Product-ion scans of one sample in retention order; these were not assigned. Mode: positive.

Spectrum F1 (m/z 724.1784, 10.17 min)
s, 30-100%: 721.157 721.493 720.821 685.436. m, 10-30%: 721.830 117.090 686.438 706.482 325.215 722.161 496.326 438.287 706.138. w, 0-10%: 467.315 506.339 722.496 438.789 247.833 503.314 722.240 302.203 115.073 363.915.

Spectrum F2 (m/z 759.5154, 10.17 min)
s, 30-100%: 755.517 755.851 756.184 759.519. m, 10-30%: 706.150 756.518 755.188. w, 0-10%: 740.162 706.811 706.477 740.886 756.846 101.072 741.171 373.246 756.043 707.488 740.504 755.457 195.151 740.837 757.855 233.180 235.162 157.122 755.727 737.501 101.097.

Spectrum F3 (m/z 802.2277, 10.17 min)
s, 30-100%: 798.859 798.538 798.210 799.214 799.554 175.132. m, 10-30%: 755.854 293.195 251.177 420.303 233.129 258.987 547.105 756.760 382.129 460.417 478.327 583.389 504.346 587.406 726.178 799.056 750.537 798.719 800.534.

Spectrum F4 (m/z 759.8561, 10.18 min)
s, 30-100%: 755.852 759.851 740.505 756.184 755.515 706.483 740.172 706.149. m, 10-30%: 740.847 741.176 756.852 756.529 707.153 621.414 534.351 679.456 714.731 756.045 755.186. w, 0-10%: 756.283 561.359 758.004 249.174 735.292 233.167 371.239 756.605 244.167.

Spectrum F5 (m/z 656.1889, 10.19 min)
s, 30-100%: 656.184. m, 10-30%: 652.942 80.947 653.181 641.679 640.421 214.137 291.855 323.106 340.886 164.086 101.096 175.105 319.090 654.026. w, 0-10%: 226.873 481.325 438.271 631.180 651.404 222.982 233.164 644.766 653.686 404.217 490.830 653.477.

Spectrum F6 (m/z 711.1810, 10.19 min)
s, 30-100%: 707.489 707.155. m, 10-30%: 707.820 706.819 709.522 81.032 244.170 678.469 621.421 276.175 324.223 402.261 478.355 99.081 257.164 331.218 429.273 679.463 175.124 708.005 708.156. w, 0-10%: 281.844 563.377 264.157 311.134 185.113 261.165 693.020.

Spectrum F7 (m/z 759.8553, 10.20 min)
s, 30-100%: 755.851 759.851 706.486 740.508 756.527. m, 10-30%: 706.148 756.182 740.165 707.140 755.505 740.842 233.177 99.083 755.933. w, 0-10%: 137.109 718.314 757.177 533.352 735.047 725.453 757.856 325.216 505.337 417.750 706.834 215.148 108.082 429.284.

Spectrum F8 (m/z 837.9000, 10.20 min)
s, 30-100%: 837.894 833.890 833.559 834.239 833.930. m, 10-30%: 818.222 173.079 649.419 818.556 784.524 818.884 795.539 725.832 835.894 789.208 826.044 726.804 435.303 562.857 296.186 372.982 382.228 395.904 544.663 774.885 669.650 704.808 783.019.

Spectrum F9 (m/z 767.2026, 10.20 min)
s, 30-100%: 764.177 764.839 764.518 741.171 765.179 740.503 741.516 740.840 764.007 764.269 117.089. m, 10-30%: 569.386 389.256 725.497 99.082 671.941 482.313 496.333 215.147 726.509 549.383 765.013 765.487 387.234 681.534 763.528 395.246 213.088.

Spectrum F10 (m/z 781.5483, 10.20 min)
s, 30-100%: 725.497 725.830 726.159 726.496 778.852. m, 10-30%: 779.519 779.850 755.523 175.134 778.565 755.192 417.771 281.850 563.377 777.864 726.831 740.502 313.195 394.926 550.384 740.176 754.845 321.218 571.181 482.327 777.487 475.299 302.208.

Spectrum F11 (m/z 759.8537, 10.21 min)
s, 30-100%: 759.853 755.848. m, 10-30%: 756.188 740.516 740.168 706.483 756.538 706.152 740.835. w, 0-10%: 137.108 757.529 186.123 758.197 707.157 758.043 741.519 756.027 755.516 735.159 755.187 741.164 387.241 671.781 757.859 741.831 757.633 752.520 737.501.

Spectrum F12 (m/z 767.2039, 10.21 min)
s, 30-100%: 764.179 764.507 740.840 764.856 525.857 765.185 740.508 117.091 175.131. m, 10-30%: 524.343 518.323 482.318 765.515 291.221 737.487 244.168 496.822 664.471 320.890 359.241 99.078 467.299 478.311 408.744 247.163 737.532 157.127 525.350.

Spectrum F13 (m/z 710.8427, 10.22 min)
s, 30-100%: 707.155 707.476 706.820. m, 10-30%: 233.176 666.938 707.811 137.105 244.160 117.092 563.371 108.088 667.189 622.419 680.469 115.080. w, 0-10%: 157.124 449.232 195.799 424.273 585.952 265.158 706.524 706.663 433.242 606.983 706.481 707.002 496.753.

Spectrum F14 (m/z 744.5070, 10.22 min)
s, 30-100%: 740.841 740.508 741.175. m, 10-30%: 741.509. w, 0-10%: 744.505 740.169 741.841 725.505.

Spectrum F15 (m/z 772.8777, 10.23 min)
s, 30-100%: 769.861 769.514 770.199 769.186 770.536. m, 10-30%: 417.950 770.377 339.900 725.501 768.841 755.176 770.858 212.151 335.234 726.170 101.097 195.803 245.161 671.822 342.918 770.965 200.797 281.856 651.709 769.642.

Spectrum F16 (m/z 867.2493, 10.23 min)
s, 30-100%: 867.251. m, 10-30%: 725.833 818.553 788.875 741.156 760.180 789.545 750.186 789.205 809.254 818.923 864.889 865.259 737.474 766.493 848.241 819.540 741.507 813.256 862.888 581.005 803.534 517.828 789.389 456.994 760.493 865.469 374.261.

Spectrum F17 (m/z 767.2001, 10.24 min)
s, 30-100%: 764.849 725.489 764.515 409.267 764.173 402.257 335.225 741.172 763.873 373.234 740.845 725.816 765.197 540.870 99.082 740.494 438.290. m, 10-30%: 117.090 269.180 460.302 763.501 496.329 547.866 243.149 467.302 273.183 369.244 463.247.

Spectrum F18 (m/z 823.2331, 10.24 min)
s, 30-100%: 823.226 819.221 818.889. m, 10-30%: 819.562 803.878 821.569 803.548 804.566 769.534 819.881. w, 0-10%: 339.888 740.487 532.374 774.201 812.125 818.556 716.518 754.827 785.657 421.926 200.098 352.243 503.317 510.847 512.672 811.014.

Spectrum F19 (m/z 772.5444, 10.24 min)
s, 30-100%: 769.859 769.523 770.190 768.855 770.524. m, 10-30%: 769.177 117.092 157.120 409.266 770.876 679.455 725.829 656.442 770.835 770.731 447.294 737.503 467.302 726.148 101.097. w, 0-10%: 343.816 431.268 215.150 175.136 540.849 725.476.

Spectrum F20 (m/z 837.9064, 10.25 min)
s, 30-100%: 837.901 834.235. m, 10-30%: 835.907 834.573 833.552 835.589 789.536 788.866 779.528 173.085 818.564 533.869 760.199 731.630 789.209 836.248 752.180 266.180 591.959 740.845. w, 0-10%: 99.084 250.158 510.320 724.811 744.600 813.898 117.090 747.995.

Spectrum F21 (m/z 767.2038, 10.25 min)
s, 30-100%: 764.852 740.841 764.170 765.188 99.081 725.816 740.508 764.529 741.172 393.271 726.491 157.122 467.306 765.520 740.168 763.838 679.456 295.212 433.277 725.491 115.076 101.094 453.297 511.317 645.295 745.859. m, 10-30%: 554.379 496.825.

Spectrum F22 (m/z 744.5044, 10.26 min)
s, 30-100%: 740.842 740.507 741.173. m, 10-30%: 741.509 744.506 725.838. w, 0-10%: 725.494 741.839 117.089 726.168 740.176.

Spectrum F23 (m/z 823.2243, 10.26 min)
s, 30-100%: 823.229 818.896 819.216 821.542 819.567 389.252. m, 10-30%: 725.482 816.565 740.502 774.195 769.510 803.888 820.448 774.868 818.541 460.308 725.832 740.851 430.294 819.892 496.329 803.549 769.847 160.141 442.296 442.747 590.740 685.411.

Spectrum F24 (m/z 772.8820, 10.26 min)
s, 30-100%: 769.862 769.525 772.885 770.189 769.193 725.831 768.860. m, 10-30%: 755.179 591.391 770.534 738.514 387.230 679.521 433.284 108.086 603.398 725.502 769.000 308.186 477.315 117.095 754.839 247.820 296.860 137.113.

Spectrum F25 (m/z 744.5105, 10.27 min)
s, 30-100%: 740.838 741.175 740.506. m, 10-30%: 741.509 744.504. w, 0-10%: 741.838 725.834 725.500 726.169 742.184 740.160.

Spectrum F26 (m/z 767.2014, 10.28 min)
s, 30-100%: 764.505 725.489 740.839 186.121 764.167 764.838 496.329 765.510 99.080 103.076 607.403 726.147. m, 10-30%: 576.410 725.844 763.547 395.246 451.228 87.047 219.159 316.861 115.078 453.276 460.808 259.176 453.800 503.312 744.839 230.147.

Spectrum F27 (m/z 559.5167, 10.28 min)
s, 30-100%: 559.520. w, 0-10%: 223.093 557.287 90.978 536.680 219.978 368.201 197.091 377.023 391.199 163.070 147.052 557.415 283.874 498.197 260.094 311.144 556.243 557.252 209.075 181.048 281.291 336.217 382.964 501.344 160.961 163.030 557.394.

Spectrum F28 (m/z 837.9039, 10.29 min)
s, 30-100%: 837.905. m, 10-30%: 836.258 833.899 818.554 835.926 833.556 725.482 789.207 435.308 793.544. w, 0-10%: 669.459 342.699 511.834 431.290 795.295 395.019 737.129 782.712 834.916 389.229 832.915 768.480 363.914 720.495 758.523 760.178 777.179 753.537.

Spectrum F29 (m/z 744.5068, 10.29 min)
s, 30-100%: 740.839 741.178 740.504 741.511. m, 10-30%: 744.504 725.497. w, 0-10%: 741.841 726.158 740.177 725.822 726.495 742.191 741.389.

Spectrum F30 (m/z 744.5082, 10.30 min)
s, 30-100%: 740.840 740.507 741.174 744.505. m, 10-30%: 741.512 725.494. w, 0-10%: 726.171 741.847 725.836 726.493 740.175 99.081 447.295 742.191 727.165 665.949 721.145 741.781 741.443.

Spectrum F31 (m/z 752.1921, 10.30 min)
s, 30-100%: 725.834 750.174 726.163 749.830 749.503 267.174 186.125 431.278 737.506 725.491 286.855 750.525. m, 10-30%: 726.501 525.357 748.531 157.110 749.175 459.298 496.330 555.381 273.185 460.804 679.468 176.134 375.240 750.461 117.091 714.728.

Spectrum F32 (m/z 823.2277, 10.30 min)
s, 30-100%: 823.227 819.230. m, 10-30%: 819.557 821.575 818.884 725.831 821.251 820.227. w, 0-10%: 803.877 819.890 493.336 820.910 745.522 288.147 569.637 603.281 741.906 107.090 677.740 749.500 764.555 809.207 775.928 802.547 819.813 493.818 618.920 622.416.

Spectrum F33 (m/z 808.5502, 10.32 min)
s, 30-100%: 808.548 804.545 804.214 804.879. m, 10-30%: 789.540 806.566 805.563 725.495 805.214 805.239 725.838 749.834. w, 0-10%: 345.705 759.838 804.059 399.278 489.331 206.124 366.225 417.275 186.125 253.102 552.894 698.850 383.774 467.808 468.330 461.775.

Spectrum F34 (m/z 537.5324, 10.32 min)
s, 30-100%: 282.281 537.538. m, 10-30%: 299.306 283.279 281.292. w, 0-10%: 284.288 535.288 277.131 489.806 300.312 244.903 231.057 369.803 494.809 385.190 261.136 193.053 389.152 120.994 151.982 311.285 534.776 216.926 471.384 282.185 471.099.

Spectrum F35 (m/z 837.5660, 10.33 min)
s, 30-100%: 837.569. m, 10-30%: 833.224 833.569 834.213 725.490 833.888. w, 0-10%: 609.758 358.227 409.773 99.082 835.570 759.514 115.965 779.496 829.747 437.318 555.364 745.514 807.222 835.176 133.085 625.804 519.126 733.920 787.860 101.098 301.873 835.903.

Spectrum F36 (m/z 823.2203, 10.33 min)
s, 30-100%: 823.229. m, 10-30%: 819.556 819.229 818.875 804.546. w, 0-10%: 775.201 117.093 627.401 774.537 804.247 821.564 821.078 819.893 821.224 266.174 726.950 803.529 593.027 437.780 740.200 726.149 759.856 820.902 389.255 612.945 701.696 408.272 821.480.

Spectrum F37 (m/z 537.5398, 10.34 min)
s, 30-100%: 282.278 537.533. m, 10-30%: 281.294 299.307 283.281. w, 0-10%: 507.802 534.261 336.807 359.156 521.534 243.128 413.259 281.151 481.386 535.330 220.028 203.062 284.284 535.285 132.984 496.199 209.045 369.175 489.792 370.893 135.079 217.078 223.996.

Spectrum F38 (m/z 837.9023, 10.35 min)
s, 30-100%: 837.902. m, 10-30%: 836.247. w, 0-10%: 835.898 835.589 201.128 818.217 115.076 305.885 664.426 548.853 784.853 590.409 172.105 261.133 428.506 834.616 409.256 662.476 750.845 322.218 365.245 818.931 830.477 497.796 726.183 836.304 281.195 365.941.

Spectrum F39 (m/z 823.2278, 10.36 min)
s, 30-100%: 823.227. m, 10-30%: 821.572. w, 0-10%: 725.840 532.355 726.501 818.895 821.236 725.496 726.178 438.289 774.191 804.550 670.962 819.223 819.264 820.594 175.133 705.468 804.213 819.551 115.073 369.247 493.322 774.526.

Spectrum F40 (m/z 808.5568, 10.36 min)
s, 30-100%: 808.547. m, 10-30%: 804.550 804.217 805.570 807.052 804.877 760.196 789.210 806.912. w, 0-10%: 789.529 749.510 380.253 759.529 560.864 759.843 806.095 186.116 795.529 424.276 138.019 244.152 496.828 806.229 473.299 758.871 788.859 371.242 591.377.

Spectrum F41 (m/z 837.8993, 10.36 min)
s, 30-100%: 837.903. m, 10-30%: 759.855. w, 0-10%: 157.125 778.525 835.567 725.507 835.906 396.926 591.390 836.234 173.077 497.327 834.073 834.223 371.263 720.496 793.165 545.846 818.893 438.322 777.888 641.420 647.403 467.311 739.439 239.162 301.193 366.744.

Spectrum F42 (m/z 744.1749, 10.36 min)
s, 30-100%: 740.504 740.842 741.179 740.171 744.171. m, 10-30%: 741.512 726.166 725.496 725.823. w, 0-10%: 99.083 447.291 741.836 740.243 117.092 740.318 215.151 742.166 583.392 258.078 726.814 740.917 687.442 737.498 738.496.

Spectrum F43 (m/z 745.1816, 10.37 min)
s, 30-100%: 745.180. m, 10-30%: 725.487 741.509. w, 0-10%: 725.829 741.181 726.170 743.521 525.352 743.182 741.847 726.498 117.090 496.837 389.261 742.195 101.097 248.185 495.322 743.399 331.225 448.297 233.177 291.217 737.509.

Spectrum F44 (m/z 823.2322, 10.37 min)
s, 30-100%: 823.228. m, 10-30%: 821.223 774.508. w, 0-10%: 818.888 175.129 820.209 765.504 195.799 416.757 816.348 819.212 819.960 821.025 307.707 819.555 821.070 821.368 793.221 124.074 215.197 332.908 769.187 775.179 357.228 642.932.

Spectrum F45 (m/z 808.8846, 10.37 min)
s, 30-100%: 808.885. m, 10-30%: 806.566 807.234 789.197. w, 0-10%: 804.552 804.900 787.594 726.173 789.532 806.972 293.854 351.227 788.098 497.319 804.853 760.259 789.876 244.162 612.456 686.804 398.268 805.962 806.021 101.099 619.391 807.081.

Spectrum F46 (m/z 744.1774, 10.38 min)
s, 30-100%: 740.505 740.842 741.178 744.169 740.171. m, 10-30%: 741.506 726.168 725.504 725.833. w, 0-10%: 563.374 742.503 496.349 713.497 467.312 117.090 739.965 740.426 156.946 582.391 655.944 447.287 741.001 725.745 433.274 438.776 742.578 741.414.

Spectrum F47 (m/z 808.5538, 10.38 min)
s, 30-100%: 808.551. m, 10-30%: 804.551 804.882 806.897. w, 0-10%: 759.518 805.533 806.549 788.869 804.217 789.876 793.512 744.855 803.899 805.872 564.372 805.213 518.848 783.529 680.458 344.750 115.078 117.094 767.047 801.228 335.192 496.323 662.562.

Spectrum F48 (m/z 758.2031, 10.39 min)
s, 30-100%: 755.515 755.179 758.201 754.864 467.312 525.350 737.497 496.335 754.534 756.522 621.414 325.218. m, 10-30%: 431.276 99.080 756.184 233.166 402.772 277.226 438.318 157.121 754.162 755.015 669.594 267.182 754.971.

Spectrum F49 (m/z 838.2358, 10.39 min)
s, 30-100%: 838.233. m, 10-30%: 835.577 725.490 834.199 835.910 760.860 789.186 789.227 836.213 836.090 836.600 774.876. w, 0-10%: 833.900 760.191 759.520 811.542 760.528 689.139 779.844 331.216 476.027 313.214 380.260 496.319 423.211 809.826 345.267 519.309.

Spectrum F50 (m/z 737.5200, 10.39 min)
s, 30-100%: 734.830 735.167 735.830 735.493 467.310 117.092 554.871 175.134 302.204 692.455 583.898 735.237 389.252 466.305 363.263 438.286 734.540 331.208 734.019 734.500. m, 10-30%: 460.297 429.296 447.291 468.318 505.339 698.967 532.035 714.470.

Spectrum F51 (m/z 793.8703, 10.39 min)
s, 30-100%: 793.877 790.208 789.872 789.536 774.193 790.533. m, 10-30%: 774.875 792.213 774.517 791.863 740.833 273.161 197.113 775.853 776.827 790.878 433.294 769.524 489.354 244.167 760.216 157.103 692.914 371.240 409.777. w, 0-10%: 213.106 726.169 740.157.
